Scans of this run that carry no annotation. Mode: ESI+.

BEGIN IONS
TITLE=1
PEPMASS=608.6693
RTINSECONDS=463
123.010 2
165.066 8
181.099 4
296.318 22
297.320 8
300.308 2
352.384 16
353.388 9
355.060 2
356.379 3
439.192 4
495.261 4
590.656 8
591.661 3
592.660 2
605.389 4
605.437 4
605.507 2
606.564 2
606.690 4
608.670 100
END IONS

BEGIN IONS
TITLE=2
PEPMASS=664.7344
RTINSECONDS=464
124.057 2
147.091 3
300.272 2
352.384 27
353.387 8
395.179 3
411.349 3
495.262 10
551.325 6
607.388 4
661.453 4
661.527 5
662.505 3
662.562 2
664.734 100
END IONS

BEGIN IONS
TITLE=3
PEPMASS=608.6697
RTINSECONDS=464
95.053 3
122.040 2
165.064 19
181.099 5
203.087 3
282.302 2
283.242 2
296.319 20
297.320 6
300.312 6
352.383 27
353.389 4
385.227 2
437.189 2
439.195 6
495.260 4
496.259 3
551.328 2
590.664 7
591.666 8
605.298 2
605.400 3
605.438 3
605.472 5
606.306 2
606.452 3
606.685 2
608.670 100
END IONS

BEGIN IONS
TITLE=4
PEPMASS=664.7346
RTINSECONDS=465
249.094 4
318.287 2
352.382 22
353.389 9
356.385 5
438.195 3
495.260 8
551.324 3
607.387 3
646.722 4
647.741 3
661.360 2
661.479 6
661.575 6
662.476 6
662.581 3
664.734 100
END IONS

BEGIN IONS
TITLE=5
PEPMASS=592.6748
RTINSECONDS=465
97.029 2
177.031 2
210.131 2
333.196 4
494.484 2
589.436 3
589.502 2
590.473 5
590.547 3
592.674 100
END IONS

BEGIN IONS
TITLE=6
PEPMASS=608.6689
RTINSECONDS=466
111.012 3
165.066 19
166.070 4
169.133 3
181.101 8
251.222 2
296.318 23
297.324 4
300.309 3
327.067 2
352.385 19
353.390 3
437.191 3
439.196 8
491.438 2
495.260 13
496.268 3
551.324 5
552.334 2
590.659 7
591.660 6
605.452 2
606.478 2
606.702 4
608.669 100
END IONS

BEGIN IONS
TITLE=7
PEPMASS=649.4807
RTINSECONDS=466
109.069 3
123.011 4
125.068 3
163.125 3
193.060 5
197.055 3
204.094 6
222.101 3
425.300 3
468.352 21
469.355 5
495.264 6
551.329 10
552.322 3
607.399 4
646.517 4
647.471 7
647.740 3
649.481 100
END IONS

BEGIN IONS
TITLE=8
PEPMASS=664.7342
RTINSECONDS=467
249.094 8
300.275 4
352.383 28
353.383 10
439.201 6
495.262 14
496.265 3
551.340 5
552.338 3
607.397 3
629.372 3
646.726 5
661.488 9
661.557 8
662.498 4
662.578 4
664.732 100
END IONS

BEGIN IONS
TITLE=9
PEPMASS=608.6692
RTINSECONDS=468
137.102 2
165.066 23
181.098 9
183.116 3
217.102 2
237.091 3
251.109 2
282.299 3
296.319 20
297.317 3
313.261 2
352.384 17
353.259 3
353.391 6
385.224 2
427.358 3
439.199 4
491.431 3
495.265 13
496.266 3
551.322 2
590.657 3
591.669 4
605.469 2
606.468 2
606.508 3
606.687 3
608.671 100
END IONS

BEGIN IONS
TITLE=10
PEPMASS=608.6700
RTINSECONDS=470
147.052 2
153.102 3
165.068 7
279.219 2
296.318 16
297.325 3
300.313 5
338.371 3
352.385 10
353.386 3
356.377 4
439.196 7
491.441 5
495.263 4
496.264 3
551.331 3
590.661 5
591.658 5
605.407 2
605.516 2
606.391 2
606.422 2
606.470 2
606.692 2
608.670 100
END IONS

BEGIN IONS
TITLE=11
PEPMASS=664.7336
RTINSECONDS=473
86.061 2
264.252 2
338.362 3
352.382 36
353.389 11
439.191 3
491.442 9
495.261 10
551.326 4
646.727 8
647.726 3
661.469 3
661.583 7
662.532 4
662.582 6
664.734 100
END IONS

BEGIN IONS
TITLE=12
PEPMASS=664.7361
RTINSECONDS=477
261.204 3
352.385 31
353.386 7
495.259 4
551.321 3
646.718 7
647.725 5
661.504 3
661.581 3
662.536 3
662.577 4
664.733 100
END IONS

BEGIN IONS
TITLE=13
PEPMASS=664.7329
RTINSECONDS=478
136.033 2
338.373 2
352.386 29
353.386 8
356.378 2
495.257 5
551.323 3
607.386 3
646.729 2
647.719 2
661.484 2
661.573 4
662.592 4
664.736 100
END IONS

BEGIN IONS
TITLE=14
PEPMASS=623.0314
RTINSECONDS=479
289.929 5
290.913 4
331.944 11
351.947 6
393.962 15
395.959 4
413.971 10
415.964 11
455.984 14
457.980 5
475.990 22
477.985 34
540.004 77
541.006 9
558.016 29
559.015 4
620.707 14
623.032 100
END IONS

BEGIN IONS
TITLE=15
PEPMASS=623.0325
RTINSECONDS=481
125.963 4
269.921 4
289.931 7
290.914 4
291.925 5
329.945 5
331.943 13
351.951 8
353.944 5
373.952 5
393.963 21
413.971 13
415.966 14
455.981 19
457.979 5
475.988 25
477.985 37
478.980 5
540.003 88
541.004 11
558.015 27
620.705 11
623.031 100
END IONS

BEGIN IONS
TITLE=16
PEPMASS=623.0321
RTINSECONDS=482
289.931 7
329.948 4
331.942 9
333.936 4
351.950 8
353.947 4
393.962 21
411.973 4
413.969 11
415.964 14
455.983 18
457.981 4
475.990 18
477.985 31
540.003 98
541.006 10
558.014 32
559.018 5
620.705 20
623.032 100
END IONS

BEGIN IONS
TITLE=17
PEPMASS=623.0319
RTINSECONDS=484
269.921 4
289.930 7
290.916 4
331.944 7
349.956 4
351.951 7
353.946 4
373.958 4
393.963 16
413.969 10
415.965 13
455.981 13
457.977 6
475.990 17
477.985 30
478.983 4
540.004 84
541.005 10
558.015 28
620.705 17
623.031 100
END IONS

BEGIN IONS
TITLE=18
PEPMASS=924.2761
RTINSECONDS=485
149.019 7
167.033 5
223.042 25
225.024 7
239.076 3
240.078 3
266.986 4
281.034 11
282.036 4
284.999 12
286.992 4
297.067 5
299.050 28
300.046 14
301.046 6
303.010 4
341.008 9
355.061 100
356.059 32
357.059 16
358.058 6
359.017 38
360.019 12
371.091 47
372.095 16
373.076 12
374.089 3
415.031 8
429.081 33
430.079 15
431.082 13
432.084 4
445.114 15
446.112 9
447.113 4
505.097 4
END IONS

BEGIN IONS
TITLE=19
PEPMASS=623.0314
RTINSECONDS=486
289.931 5
331.942 11
333.940 4
351.949 7
393.961 15
395.964 4
413.970 11
415.965 11
455.983 12
457.977 4
475.991 17
477.987 28
478.983 4
540.003 76
541.005 9
558.014 25
620.704 18
623.031 100
END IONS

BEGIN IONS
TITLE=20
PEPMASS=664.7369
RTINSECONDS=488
193.059 3
280.259 2
338.363 3
351.171 2
352.384 28
353.385 6
356.376 3
495.258 4
551.324 3
646.723 8
647.714 4
650.638 3
661.489 2
661.544 4
662.463 5
662.565 4
662.597 4
664.735 100
END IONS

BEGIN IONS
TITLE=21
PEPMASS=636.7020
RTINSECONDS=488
197.062 3
227.164 3
324.349 11
352.384 17
353.394 4
466.456 3
618.702 8
633.488 4
634.518 6
634.699 4
635.125 3
636.702 100
END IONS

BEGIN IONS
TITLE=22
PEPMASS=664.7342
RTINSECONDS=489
282.271 3
352.387 20
353.384 6
495.261 6
551.321 4
607.391 3
622.029 3
646.726 4
661.537 3
662.545 4
662.611 5
664.735 100
END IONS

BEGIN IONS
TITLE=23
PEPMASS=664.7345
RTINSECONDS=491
161.108 4
352.382 22
353.389 10
495.259 5
646.724 4
661.560 4
662.552 4
664.736 100
END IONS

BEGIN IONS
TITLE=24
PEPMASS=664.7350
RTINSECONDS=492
226.934 4
300.278 3
338.365 3
352.385 21
353.388 11
437.184 6
495.260 4
551.324 4
607.378 3
646.718 5
650.577 2
661.542 7
662.458 3
662.521 4
662.565 4
664.736 100
END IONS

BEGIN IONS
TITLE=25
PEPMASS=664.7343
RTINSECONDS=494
125.064 2
352.387 29
353.386 8
495.262 7
551.322 3
607.385 2
646.729 3
647.736 5
661.530 7
661.602 3
662.532 4
664.734 100
END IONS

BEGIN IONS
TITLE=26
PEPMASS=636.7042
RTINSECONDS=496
123.009 4
251.114 4
324.350 22
325.352 5
328.347 6
352.381 11
353.390 5
618.700 5
633.516 5
634.720 8
635.150 4
636.703 100
END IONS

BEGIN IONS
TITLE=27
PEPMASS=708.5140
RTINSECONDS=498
439.195 15
440.205 3
495.262 85
496.265 28
497.271 4
551.327 100
552.330 37
553.332 7
607.390 82
608.394 40
609.397 8
663.453 85
664.457 38
665.465 8
705.597 8
706.600 6
END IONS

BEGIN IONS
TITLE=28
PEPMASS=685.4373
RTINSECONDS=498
685.438 100
END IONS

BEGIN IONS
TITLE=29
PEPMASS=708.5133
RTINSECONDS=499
439.199 16
440.200 5
495.263 88
496.265 22
497.268 4
551.327 100
552.331 36
553.334 10
607.391 90
608.395 37
609.399 8
663.455 69
664.458 41
665.458 8
705.605 9
706.611 3
708.514 2
END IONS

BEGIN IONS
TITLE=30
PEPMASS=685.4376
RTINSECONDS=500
685.437 100
END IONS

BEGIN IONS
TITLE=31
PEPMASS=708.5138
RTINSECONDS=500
439.197 19
440.202 4
495.263 80
496.265 32
497.268 6
551.328 100
552.330 43
553.336 6
607.391 90
608.394 37
609.397 10
663.454 63
664.458 36
665.461 10
705.602 4
706.600 3
END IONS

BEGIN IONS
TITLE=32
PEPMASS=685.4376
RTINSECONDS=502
685.438 100
END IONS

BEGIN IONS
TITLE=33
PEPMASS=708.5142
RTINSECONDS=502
383.133 3
439.198 15
440.203 4
495.262 74
496.267 32
497.267 4
551.327 100
552.331 35
553.332 7
607.392 95
608.393 40
609.396 9
663.454 71
664.459 32
665.460 8
705.606 3
END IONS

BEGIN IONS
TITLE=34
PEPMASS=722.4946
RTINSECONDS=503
495.262 9
496.265 3
551.326 11
552.329 4
607.392 9
608.395 4
663.455 5
664.457 3
685.438 100
686.441 27
END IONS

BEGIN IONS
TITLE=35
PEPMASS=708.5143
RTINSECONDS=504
363.163 2
439.198 15
440.203 3
495.263 90
496.266 27
497.270 5
551.327 100
552.331 35
553.333 8
607.391 85
608.394 36
609.400 7
663.454 67
664.457 30
665.462 8
705.604 4
END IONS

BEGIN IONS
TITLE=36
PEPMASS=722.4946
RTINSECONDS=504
495.263 9
496.267 3
551.326 11
552.330 5
607.390 9
608.392 4
663.453 7
664.458 3
685.437 100
686.442 28
END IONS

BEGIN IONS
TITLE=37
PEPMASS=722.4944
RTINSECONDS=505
439.197 2
495.262 11
496.269 3
551.327 13
552.331 4
607.391 10
608.393 4
663.454 7
664.458 4
685.437 100
686.441 29
END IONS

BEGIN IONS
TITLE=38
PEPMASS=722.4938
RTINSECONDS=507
439.197 3
495.262 13
496.266 5
551.327 13
552.331 5
607.390 10
608.395 5
663.454 6
664.457 3
685.437 100
686.441 28
END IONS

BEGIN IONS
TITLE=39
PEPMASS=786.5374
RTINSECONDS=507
122.067 5
123.062 3
124.057 100
125.057 10
439.196 4
495.262 21
496.267 8
551.326 27
552.329 10
553.336 3
607.392 30
608.392 11
609.395 4
663.455 26
664.459 11
665.462 3
END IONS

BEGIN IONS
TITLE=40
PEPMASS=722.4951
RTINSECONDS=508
439.198 2
495.262 12
496.266 4
551.327 12
552.331 4
607.391 10
608.393 4
663.455 6
664.459 3
685.437 100
686.441 28
END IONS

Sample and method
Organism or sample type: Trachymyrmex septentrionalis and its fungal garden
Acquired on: impact HD
Extract: dichloromethane:methanol 2:1
Material: fungus garden
Latitude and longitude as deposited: 39.78 N, 74.63 W
Data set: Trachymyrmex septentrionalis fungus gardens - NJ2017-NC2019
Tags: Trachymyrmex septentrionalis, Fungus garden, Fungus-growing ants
